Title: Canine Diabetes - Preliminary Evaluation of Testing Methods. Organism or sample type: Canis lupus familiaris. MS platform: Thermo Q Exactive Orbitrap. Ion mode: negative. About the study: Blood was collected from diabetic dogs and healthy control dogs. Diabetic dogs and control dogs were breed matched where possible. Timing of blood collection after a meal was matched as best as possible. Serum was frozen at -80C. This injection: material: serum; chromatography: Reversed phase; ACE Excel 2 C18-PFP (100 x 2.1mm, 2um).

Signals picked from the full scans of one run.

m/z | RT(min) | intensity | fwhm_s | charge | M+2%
283.051 | 1.40 | 7.0e4 | 4 | - | -
321.992 | 1.40 | 6.6e4 | 4 | - | -
260.021 | 1.40 | 5.5e4 | 5 | - | -
344.880 | 1.40 | 5.4e4 | 18 | - | -
256.955 | 1.40 | 4.7e4 | 20 | - | -
345.989 | 1.40 | 4.1e4 | 4 | - | -
136.932 | 1.40 | 3.8e4 | 29 | - | -
216.031 | 1.42 | 4.1e5 | 4 | - | -
221.941 | 1.42 | 1.3e5 | 19 | - | -
215.067 | 1.42 | 1.0e5 | 4 | - | -
293.974 | 1.42 | 5.8e4 | 5 | - | -
210.972 | 1.42 | 5.8e4 | 5 | - | -
213.017 | 1.42 | 5.6e4 | 28 | - | -
266.945 | 1.42 | 4.4e4 | 12 | - | -
284.018 | 1.42 | 3.8e4 | 4 | - | -
175.072 | 1.42 | 3.3e4 | 3 | - | -
206.002 | 1.42 | 3.3e4 | 5 | - | -
195.033 | 1.43 | 1.5e5 | 3 | - | -
164.039 | 1.43 | 1.4e5 | 9 | - | -
131.046 | 1.43 | 6.4e4 | 4 | - | -
117.056 | 1.43 | 6.4e4 | 55 | - | -
97.004 | 1.43 | 5.5e4 | 13 | - | -
170.833 | 1.43 | 3.3e4 | 11 | - | -
88.040 | 1.43 | 3.3e4 | 3 | - | -
288.950 | 1.43 | 3.3e4 | 4 | - | -
174.041 | 1.44 | 3.3e5 | 5 | 1 | -
88.967 | 1.44 | 1.6e5 | 8 | - | -
202.018 | 1.44 | 1.6e5 | 4 | - | -
341.029 | 1.44 | 1.6e5 | 4 | - | -
153.030 | 1.44 | 8.7e4 | 4 | - | -
355.040 | 1.44 | 7.5e4 | 4 | - | -
305.063 | 1.44 | 6.1e4 | 5 | - | -
126.936 | 1.44 | 5.8e4 | 12 | - | -
128.933 | 1.44 | 3.6e4 | 12 | - | -
373.020 | 1.44 | 3.4e4 | 4 | - | -
311.050 | 1.45 | 1.4e5 | 4 | - | -
301.021 | 1.45 | 4.7e4 | 4 | - | -
426.875 | 1.45 | 3.6e4 | 17 | - | -
129.030 | 1.45 | 3.4e4 | 8 | - | -
102.957 | 1.47 | 2.2e5 | 62 | - | -
223.076 | 1.47 | 9.8e4 | 5 | - | -
134.047 | 1.47 | 8.0e4 | 3 | - | -
204.088 | 1.47 | 6.8e4 | 5 | - | -
199.805 | 1.49 | 8.4e4 | 6 | - | -
136.910 | 1.49 | 3.2e4 | 16 | - | -
195.811 | 1.51 | 1.4e5 | 6 | - | -
257.819 | 1.51 | 1.1e5 | 7 | - | -
88.899 | 1.51 | 6.0e4 | 9 | - | -
259.816 | 1.51 | 3.8e4 | 6 | - | -
197.808 | 1.52 | 2.0e5 | 6 | - | -
146.939 | 1.52 | 1.7e5 | 56 | - | -
204.980 | 1.52 | 1.3e5 | 19 | - | -
255.822 | 1.52 | 1.1e5 | 7 | - | -
210.044 | 1.52 | 6.8e4 | 9 | - | -
180.900 | 1.52 | 5.4e4 | 18 | - | -
124.008 | 1.52 | 4.9e4 | 3 | - | -
138.965 | 1.52 | 4.4e4 | 18 | - | -
185.057 | 1.52 | 3.5e4 | 4 | - | -
298.917 | 1.54 | 2.7e5 | 21 | 1 | -
164.927 | 1.54 | 2.0e5 | 31 | - | -
135.012 | 1.54 | 1.2e5 | 4 | - | -
89.075 | 1.54 | 7.4e4 | 10 | - | -
88.902 | 1.54 | 4.4e4 | 6 | - | -
208.946 | 1.54 | 4.1e4 | 21 | - | -
236.060 | 1.55 | 4.7e4 | 6 | - | -
104.954 | 1.56 | 8.8e4 | 61 | - | -
158.979 | 1.56 | 6.0e4 | 49 | - | -
184.098 | 1.56 | 4.3e4 | 4 | - | -
304.914 | 1.56 | 3.6e4 | 29 | - | -
212.020 | 1.56 | 3.5e4 | 4 | - | -
133.051 | 1.57 | 4.4e5 | 5 | 1 | -
180.973 | 1.57 | 1.8e5 | 61 | - | -
242.943 | 1.57 | 1.5e5 | 31 | - | -
152.978 | 1.57 | 1.0e5 | 49 | - | -
178.977 | 1.57 | 6.8e4 | 29 | - | -
217.083 | 1.57 | 6.4e4 | 5 | - | -
206.973 | 1.57 | 4.0e4 | 28 | - | -
248.960 | 1.57 | 3.2e4 | 17 | - | -
368.119 | 1.57 | 3.2e4 | 4 | - | -
300.084 | 1.59 | 3.4e5 | 4 | 1 | -
416.062 | 1.59 | 3.4e5 | 4 | 1 | -
390.079 | 1.59 | 2.9e5 | 5 | - | -
334.089 | 1.59 | 2.9e5 | 4 | - | -
340.076 | 1.59 | 2.8e5 | 4 | 1 | -
408.089 | 1.59 | 2.7e5 | 5 | 1 | -
430.071 | 1.59 | 2.3e5 | 5 | 1 | -
316.079 | 1.59 | 1.9e5 | 4 | - | -
581.162 | 1.59 | 1.8e5 | 3 | - | -
347.073 | 1.59 | 1.6e5 | 5 | 1 | -
335.084 | 1.59 | 1.5e5 | 5 | - | -
545.185 | 1.59 | 1.4e5 | 3 | - | -
256.094 | 1.59 | 1.3e5 | 4 | - | -
191.020 | 1.59 | 1.3e5 | 6 | - | -
360.068 | 1.59 | 8.5e4 | 4 | - | -
406.147 | 1.59 | 7.8e4 | 3 | - | -
573.179 | 1.59 | 7.7e4 | 3 | - | -
270.073 | 1.59 | 7.7e4 | 4 | - | -
438.044 | 1.59 | 7.4e4 | 5 | - | -
376.053 | 1.59 | 7.4e4 | 5 | - | -
373.100 | 1.59 | 7.1e4 | 4 | - | -
406.073 | 1.59 | 6.2e4 | 4 | - | -
238.049 | 1.59 | 6.0e4 | 5 | - | -
302.099 | 1.59 | 6.0e4 | 3 | - | -
140.046 | 1.59 | 6.0e4 | 4 | - | -
356.050 | 1.59 | 5.5e4 | 4 | - | -
374.084 | 1.59 | 5.2e4 | 3 | - | -
448.053 | 1.59 | 5.1e4 | 4 | - | -
418.020 | 1.59 | 4.7e4 | 3 | - | -
444.057 | 1.59 | 4.7e4 | 4 | - | -
154.974 | 1.59 | 4.5e4 | 6 | - | -
408.064 | 1.59 | 4.5e4 | 5 | - | -
372.014 | 1.59 | 4.5e4 | 4 | - | -
138.031 | 1.59 | 4.3e4 | 5 | - | -
124.052 | 1.59 | 4.0e4 | 4 | - | -
355.045 | 1.59 | 4.0e4 | 4 | - | -
109.040 | 1.59 | 3.8e4 | 4 | - | -
145.014 | 1.59 | 3.6e4 | 10 | - | -
136.863 | 1.59 | 3.4e4 | 15 | - | -
458.067 | 1.59 | 3.4e4 | 4 | - | -
292.068 | 1.59 | 3.3e4 | 3 | - | -
123.056 | 1.60 | 1.5e5 | 4 | - | -
399.034 | 1.60 | 1.4e5 | 4 | - | -
134.865 | 1.60 | 1.1e5 | 42 | - | -
398.052 | 1.60 | 1.1e5 | 4 | - | -
202.072 | 1.60 | 1.0e5 | 4 | - | -
167.046 | 1.60 | 9.1e4 | 4 | - | -
248.077 | 1.60 | 8.1e4 | 4 | - | -
121.041 | 1.60 | 6.4e4 | 4 | - | -
440.141 | 1.60 | 6.2e4 | 3 | - | -
412.147 | 1.60 | 6.0e4 | 4 | - | -
329.063 | 1.60 | 5.9e4 | 4 | - | -
413.044 | 1.60 | 4.0e4 | 3 | - | -
178.949 | 1.60 | 3.8e4 | 60 | - | -
378.079 | 1.60 | 3.2e4 | 5 | - | -
139.051 | 1.61 | 4.7e5 | 4 | 1 | -
242.078 | 1.61 | 2.0e5 | 4 | - | -
100.988 | 1.61 | 1.8e5 | 65 | - | -
288.084 | 1.61 | 1.8e5 | 5 | 1 | -
402.115 | 1.61 | 1.8e5 | 4 | 1 | -
144.978 | 1.61 | 5.6e4 | 62 | - | -
144.078 | 1.61 | 5.5e4 | 4 | - | -
278.054 | 1.61 | 4.0e4 | 4 | - | -
92.974 | 1.63 | 5.2e4 | 64 | - | -
189.040 | 1.63 | 4.2e4 | 16 | - | -
210.972 | 1.63 | 3.6e4 | 3 | - | -
219.992 | 1.64 | 2.1e5 | 3 | - | -
197.007 | 1.64 | 1.2e5 | 5 | - | -
217.976 | 1.64 | 6.5e4 | 3 | - | -
240.997 | 1.64 | 6.2e4 | 4 | - | -
176.002 | 1.64 | 5.2e4 | 4 | - | -
258.977 | 1.64 | 4.0e4 | 5 | - | -
186.978 | 1.64 | 3.4e4 | 4 | - | -
270.908 | 1.65 | 1.7e5 | 21 | - | -
289.861 | 1.65 | 3.7e4 | 4 | - | -
154.919 | 1.66 | 1.2e5 | 39 | - | -
248.970 | 1.66 | 3.6e4 | 5 | - | -
194.936 | 1.66 | 3.5e4 | 26 | - | -
298.917 | 1.68 | 3.4e5 | 33 | - | -
116.035 | 1.68 | 3.3e5 | 5 | - | -
195.811 | 1.68 | 2.2e5 | 9 | - | -
196.885 | 1.68 | 1.2e5 | 19 | - | -
186.930 | 1.68 | 1.1e5 | 20 | - | -
320.915 | 1.68 | 1.1e5 | 21 | - | -
322.869 | 1.68 | 8.7e4 | 13 | - | -
238.891 | 1.68 | 5.1e4 | 12 | - | -
204.893 | 1.68 | 4.7e4 | 9 | - | -
156.916 | 1.68 | 4.4e4 | 17 | - | -
96.935 | 1.68 | 3.7e4 | 12 | - | -
259.816 | 1.68 | 3.5e4 | 8 | - | -
216.909 | 1.69 | 4.6e5 | 16 | - | -
226.918 | 1.69 | 2.6e5 | 18 | - | -
222.936 | 1.69 | 1.7e5 | 23 | - | -
236.932 | 1.69 | 8.5e4 | 20 | - | -
89.075 | 1.69 | 6.6e4 | 7 | - | -
328.887 | 1.69 | 6.6e4 | 9 | - | -
185.057 | 1.69 | 3.7e4 | 3 | - | -
286.933 | 1.69 | 3.4e4 | 5 | - | -
292.890 | 1.69 | 3.2e4 | 9 | - | -
336.859 | 1.69 | 3.2e4 | 12 | - | -
164.947 | 1.70 | 5.1e5 | 28 | - | -
118.942 | 1.70 | 3.9e5 | 34 | - | -
180.912 | 1.70 | 1.3e5 | 27 | - | -
290.088 | 1.70 | 9.5e4 | 6 | 1 | -
240.875 | 1.70 | 6.3e4 | 23 | - | -
230.919 | 1.70 | 6.2e4 | 19 | - | -
278.879 | 1.70 | 6.0e4 | 12 | - | -
210.913 | 1.70 | 5.7e4 | 24 | - | -
126.056 | 1.70 | 4.9e4 | 4 | - | -
330.870 | 1.70 | 4.5e4 | 14 | - | -
276.925 | 1.70 | 3.4e4 | 6 | - | -
139.007 | 1.72 | 1.4e5 | 13 | - | -
214.950 | 1.72 | 1.3e5 | 20 | - | -
97.959 | 1.72 | 7.3e4 | 23 | - | -
231.978 | 1.72 | 6.7e4 | 32 | - | -
196.921 | 1.73 | 8.9e4 | 49 | - | -
218.905 | 1.73 | 4.9e4 | 14 | - | -
304.079 | 1.73 | 3.5e4 | 3 | - | -
314.897 | 1.74 | 2.8e5 | 21 | - | -
197.808 | 1.74 | 2.5e5 | 9 | - | -
186.955 | 1.74 | 1.2e5 | 17 | - | -
